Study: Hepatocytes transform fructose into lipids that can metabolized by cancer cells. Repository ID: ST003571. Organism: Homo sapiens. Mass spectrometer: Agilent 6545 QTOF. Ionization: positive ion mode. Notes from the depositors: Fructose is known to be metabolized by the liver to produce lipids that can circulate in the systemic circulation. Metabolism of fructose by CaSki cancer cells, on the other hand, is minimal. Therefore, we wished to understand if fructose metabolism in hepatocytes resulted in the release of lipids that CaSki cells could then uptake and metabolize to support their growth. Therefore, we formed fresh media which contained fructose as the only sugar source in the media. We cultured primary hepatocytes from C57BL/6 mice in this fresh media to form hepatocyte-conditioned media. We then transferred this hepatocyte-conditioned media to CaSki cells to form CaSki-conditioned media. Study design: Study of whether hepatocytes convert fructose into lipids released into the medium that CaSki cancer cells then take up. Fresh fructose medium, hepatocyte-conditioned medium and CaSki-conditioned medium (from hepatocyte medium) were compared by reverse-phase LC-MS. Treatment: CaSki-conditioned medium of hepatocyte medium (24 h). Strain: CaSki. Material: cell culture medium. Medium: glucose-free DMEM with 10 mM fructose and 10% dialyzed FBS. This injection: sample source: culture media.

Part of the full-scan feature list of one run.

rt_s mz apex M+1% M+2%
39 487.4 3.0e2 - -
46 529.4 2.9e2 - -
47 804.5 2.9e2 - -
49 588.8 3.3e2 - -
49 214.9 3.1e2 - -
50 529.4 3.0e2 - -
51 487.4 3.3e2 - -
52 440.9 4.2e2 - -
54 804.5 3.8e2 - -
55 848.5 3.3e2 - -
55 1342.7 2.7e2 - -
56 242.9 3.8e2 - -
57 529.4 3.6e2 - -
57 716.4 2.8e2 - -
58 1254.7 2.5e2 - -
60 412.9 3.8e2 - -
60 440.9 4.0e2 - -
61 487.4 3.3e2 - -
62 990.7 2.5e2 - -
66 716.4 3.1e2 - -
66 760.5 2.6e2 - -
67 1254.7 3.3e2 - -
67 764.8 3.0e2 - -
67 588.8 4.0e2 - -
67 487.4 3.4e2 - -
68 280.3 2.7e2 - -
69 390.9 3.5e2 - -
69 1452.7 3.4e2 - -
73 280.3 2.7e2 - -
74 764.8 2.9e2 - -
76 804.5 3.3e2 - -
76 768.5 5.8e2 - -
76 214.9 3.4e2 - -
77 322.1 3.4e2 - -
78 346.1 5.6e2 - -
78 325.1 4.1e2 - -
79 370.2 6.2e2 - -
79 239.2 5.7e2 - -
79 174.1 4.9e2 - -
79 225.2 4.6e2 - -
79 209.1 4.3e2 - -
79 264.2 4.2e2 - -
79 193.1 2.9e2 - -
80 265.1 5.8e2 - -
80 157.1 4.9e2 - -
80 196.1 4.9e2 - -
80 158.1 4.7e2 - -
80 189.1 3.6e2 - -
80 255.1 3.2e2 - -
80 169.1 6.0e2 - -
80 305.1 5.2e2 - -
80 188.1 5.2e2 - -
80 265.0 4.8e2 - -
80 198.1 4.8e2 - -
80 164.1 4.5e2 - -
80 267.2 4.4e2 - -
80 223.1 4.2e2 - -
80 213.1 3.5e2 - -
80 240.1 3.3e2 - -
80 157.1 3.2e2 - -
80 250.2 2.9e2 - -
80 243.2 2.5e2 - -
81 181.1 5.9e2 - -
81 353.1 4.9e2 - -
81 209.1 4.8e2 - -
81 242.1 4.7e2 - -
81 170.1 4.5e2 - -
81 209.1 4.4e2 - -
81 212.1 4.3e2 - -
81 224.1 4.2e2 - -
81 158.1 4.1e2 - -
81 201.2 4.1e2 - -
81 199.2 4.0e2 - -
81 222.2 4.0e2 - -
81 252.2 3.9e2 - -
81 237.1 3.5e2 - -
81 251.2 3.3e2 - -
81 178.1 3.0e2 - -
81 241.2 2.6e2 - -
81 196.1 6.5e2 - -
81 302.2 6.0e2 - -
81 182.1 4.5e2 - -
81 215.1 3.7e2 - -
81 365.2 3.7e2 - -
81 224.1 2.9e2 - -
82 174.1 6.2e2 - -
82 216.1 5.4e2 - -
82 506.3 5.1e2 - -
82 151.1 5.1e2 - -
82 211.2 5.0e2 - -
82 197.1 5.0e2 - -
82 599.4 4.7e2 - -
82 358.2 3.9e2 - -
82 232.1 3.6e2 - -
82 187.1 2.7e2 - -
82 300.2 6.5e2 - -
82 163.1 5.5e2 - -
82 156.1 5.1e2 - -
82 206.2 5.0e2 - -
82 210.2 4.9e2 - -
82 191.1 4.9e2 - -
82 206.1 4.6e2 - -
82 315.2 4.4e2 - -
82 198.2 4.2e2 - -
82 201.1 3.7e2 - -
82 199.1 3.7e2 - -
82 238.2 2.9e2 - -
82 258.2 2.3e2 - -
83 165.1 6.1e2 - -
83 221.1 5.1e2 - -
83 164.1 4.2e2 - -
83 526.4 3.9e2 - -
83 341.1 3.9e2 - -
83 237.2 3.6e2 - -
83 159.1 5.4e2 - -
83 511.3 4.7e2 - -
83 407.2 4.5e2 - -
83 215.1 4.4e2 - -
83 235.2 4.0e2 - -
83 594.4 4.0e2 - -
83 451.2 3.9e2 - -
83 362.2 3.8e2 - -
83 194.2 3.1e2 - -
83 406.2 2.9e2 - -
84 657.4 3.8e2 - -
84 351.2 3.6e2 - -
84 462.3 5.6e2 - -
84 197.2 5.2e2 - -
84 446.2 3.5e2 - -
84 555.3 3.2e2 - -
84 375.1 2.9e2 - -
85 150.1 6.0e2 - -
85 609.4 4.8e2 - -
85 503.3 4.4e2 - -
85 329.1 3.4e2 - -
85 459.3 5.4e2 - -
85 431.1 4.6e2 - -
85 353.1 3.5e2 - -
85 848.5 2.9e2 - -
86 150.1 6.3e2 - -
86 385.3 5.2e2 - -
86 550.3 4.9e2 - -
86 363.2 5.7e2 - -
86 230.1 5.2e2 - -
86 164.1 4.3e2 - -
86 768.5 4.2e2 - -
86 225.2 3.9e2 - -
86 541.3 3.9e2 - -
87 374.2 5.3e2 - -
87 315.3 4.3e2 - -
87 460.3 3.5e2 - -
87 490.3 5.8e2 - -
87 319.2 5.7e2 - -
87 236.2 5.3e2 - -
87 534.3 5.1e2 - -
87 416.3 4.7e2 - -
87 233.1 4.3e2 - -
87 333.2 3.5e2 - -
88 250.2 3.4e2 - -
88 341.2 6.1e2 - -
88 275.1 5.9e2 - -
88 246.1 4.6e2 - -
88 303.1 4.0e2 - -
89 205.1 5.9e2 - -
89 207.1 5.8e2 - -
89 386.2 4.3e2 - -
89 289.2 6.5e2 - -
90 231.1 5.0e2 - -
91 286.9 4.2e2 - -
91 462.8 6.1e2 - -
91 280.9 3.7e2 - -
91 660.7 3.6e2 - -
91 192.2 3.5e2 - -
91 177.1 3.4e2 - -
92 294.2 6.2e2 - -
92 253.2 3.7e2 - -
92 400.3 5.9e2 - -
92 314.2 5.4e2 - -
92 249.2 5.3e2 - -
92 504.3 4.9e2 - -
92 444.3 4.3e2 - -
92 434.8 4.2e2 - -
93 312.2 4.3e2 - -
93 284.2 3.1e2 - -
93 265.1 2.4e2 - -
94 356.2 6.0e2 - -
94 434.9 3.0e2 - -
94 334.7 2.9e2 - -
94 225.2 2.8e2 - -
94 576.4 5.0e2 - -
94 150.1 3.2e2 - -
95 287.1 5.2e2 - -
95 456.8 4.2e2 - -
95 229.2 4.1e2 - -
95 320.2 3.6e2 - -
96 237.1 4.3e2 - -
96 311.2 2.9e2 - -
96 167.2 6.6e2 - -
96 638.8 4.9e2 - -
96 250.2 4.1e2 - -
96 176.1 3.6e2 - -
97 454.2 6.4e2 - -
97 814.8 4.1e2 - -
97 238.1 3.7e2 - -
97 349.1 5.0e2 - -
97 292.2 4.2e2 - -
97 848.5 4.0e2 - -
97 670.4 3.4e2 - -
98 264.2 5.1e2 - -
98 257.1 4.6e2 - -
98 468.3 4.6e2 - -
98 263.2 4.2e2 - -
98 234.1 3.9e2 - -
98 202.1 5.4e2 - -
98 345.2 4.5e2 - -
98 212.2 3.7e2 - -
98 836.8 3.5e2 - -
98 484.4 3.1e2 - -
98 660.8 2.5e2 - -
99 251.1 4.4e2 - -
99 195.2 3.8e2 - -
99 243.2 3.5e2 - -
100 211.1 5.0e2 - -
101 159.1 4.7e2 - -
101 184.2 4.5e2 - -
101 240.2 4.8e2 - -
101 588.8 2.3e2 - -
102 222.1 3.6e2 - -
102 236.1 3.2e2 - -
103 195.2 3.9e2 - -
104 180.2 4.7e2 - -
104 403.2 3.3e2 - -
105 230.2 5.5e2 - -
105 225.1 5.3e2 - -
105 209.2 5.2e2 - -
105 234.2 4.6e2 - -
105 204.1 4.9e2 - -
106 445.6 5.8e2 - -
106 227.2 5.3e2 - -
106 449.1 5.3e2 - -
106 163.1 4.4e2 - -
106 990.7 4.0e2 - -
107 195.2 3.5e2 - -
107 466.2 4.9e2 - -
107 804.5 3.4e2 - -
108 1166.7 2.6e2 - -
108 610.8 2.7e2 - -
109 292.2 3.9e2 - -
109 814.8 3.5e2 - -
109 668.0 4.9e2 - -
109 390.9 3.2e2 - -
110 892.5 3.1e2 - -
111 760.5 3.3e2 - -
112 456.3 3.5e2 - -
112 197.2 3.6e2 - -
113 240.2 5.6e2 - -
113 716.4 3.6e2 - -
113 211.2 6.5e2 - -
113 373.2 5.0e2 - -
114 261.1 6.3e2 - -
114 175.1 5.4e2 - -
114 990.7 3.2e2 - -
114 398.3 4.6e2 - -
114 239.2 4.4e2 - -
114 1474.7 3.0e2 - -
114 1518.6 2.8e2 - -
114 412.9 2.6e2 - -
116 505.3 4.7e2 - -
116 219.1 4.5e2 - -
116 504.3 3.1e2 - -
116 282.3 3.0e2 - -
116 588.8 2.6e2 - -
116 508.2 5.3e2 - -
116 283.1 4.7e2 - -
116 506.2 3.4e2 - -
116 413.2 2.7e2 - -
117 518.3 6.1e2 - -
117 351.2 5.0e2 - -
117 418.2 4.7e2 - -
117 622.4 3.5e2 - -
117 195.2 2.6e2 - -
117 185.1 4.9e2 - -
118 219.2 4.3e2 - -
118 158.2 4.2e2 - -
119 505.3 6.5e2 - -
119 812.3 5.6e2 - -
119 533.3 2.7e2 - -
120 189.1 5.5e2 - -
120 157.1 3.7e2 - -
120 447.3 6.1e2 - -
120 407.2 5.0e2 - -
120 163.1 4.6e2 - -
120 371.2 4.2e2 - -
120 391.2 3.8e2 - -
120 601.4 2.9e2 - -
121 513.3 6.2e2 - -
121 445.2 4.5e2 - -
122 279.1 3.7e2 - -
122 309.1 5.2e2 - -
122 456.3 4.3e2 - -
122 535.8 3.0e2 - -
122 214.9 3.0e2 - -
123 262.3 4.3e2 - -
123 579.4 4.2e2 - -
123 557.9 4.0e2 - -
125 535.3 5.7e2 - -
125 848.5 3.0e2 - -
125 253.2 4.0e2 - -
125 513.8 3.6e2 - -
126 920.6 3.4e2 - -
126 610.8 2.8e2 - -
126 876.5 5.4e2 - -
128 447.3 3.9e2 - -
128 357.2 3.8e2 - -
129 832.5 6.5e2 - -
129 469.3 6.5e2 - -
129 566.8 2.9e2 - -
130 514.4 4.9e2 - -
130 440.3 2.4e2 - -
132 745.5 4.2e2 - -
133 656.4 6.4e2 - -
133 1276.7 5.6e2 - -
133 701.4 3.1e2 - -
133 1452.7 3.0e2 - -
133 880.8 2.9e2 - -
134 485.4 3.5e2 - -
134 848.5 3.4e2 - -
134 612.4 5.5e2 - -
134 412.9 3.8e2 - -
136 158.2 5.5e2 - -
136 668.5 3.3e2 - -
136 502.3 4.8e2 - -
136 276.3 4.3e2 - -
136 528.4 3.6e2 - -
137 568.3 3.9e2 - -
137 588.8 3.4e2 - -
137 415.2 4.5e2 - -
138 968.7 5.6e2 - -
138 725.5 4.6e2 - -
139 484.0 4.4e2 - -
139 267.2 5.9e2 - -
140 725.0 4.8e2 - -
140 499.3 4.1e2 - -
140 501.4 3.9e2 - -
140 1342.7 2.9e2 - -
140 272.3 6.3e2 - -
140 390.9 3.8e2 - -
141 483.6 5.0e2 - -
142 295.2 4.3e2 - -
142 186.2 3.4e2 - -
143 566.8 3.2e2 - -
143 764.8 2.7e2 - -
144 256.3 5.2e2 - -
144 1518.6 2.5e2 - -
144 268.1 4.4e2 - -
145 1078.8 5.2e2 - -
145 335.2 3.3e2 - -
146 804.5 3.4e2 - -
146 463.2 3.4e2 - -
146 588.8 3.0e2 - -
146 1298.7 6.1e2 - -
146 184.2 3.5e2 - -
146 1452.7 2.4e2 - -
148 321.3 4.4e2 - -
148 279.2 3.5e2 - -
148 542.4 5.5e2 - -
149 331.1 4.4e2 - -
149 412.9 4.1e2 - -
150 1254.7 2.8e2 - -
150 357.3 5.2e2 - -
151 588.8 3.8e2 - -
151 786.5 3.3e2 - -
151 455.4 3.3e2 - -
152 249.1 4.4e2 - -
152 390.9 3.8e2 - -
152 716.4 3.3e2 - -
153 393.8 5.3e2 - -
153 1474.7 4.1e2 - -
153 566.8 3.7e2 - -
153 1452.7 3.3e2 - -
153 848.5 2.4e2 - -
153 902.8 6.5e2 - -
154 198.2 3.3e2 - -
154 297.2 6.2e2 - -
154 704.9 5.5e2 - -
154 251.2 4.0e2 - -
154 251.1 3.7e2 - -
154 892.5 3.0e2 - -
154 334.3 2.8e2 - -
155 578.5 2.8e2 - -
156 488.4 4.3e2 - -
156 725.0 3.4e2 - -
156 804.5 3.0e2 - -
158 231.2 5.5e2 - -
158 295.2 5.1e2 - -
160 1144.7 5.4e2 - -
160 382.3 4.0e2 - -
161 230.2 5.4e2 - -
162 242.9 6.2e2 - -
162 674.5 6.3e2 - -
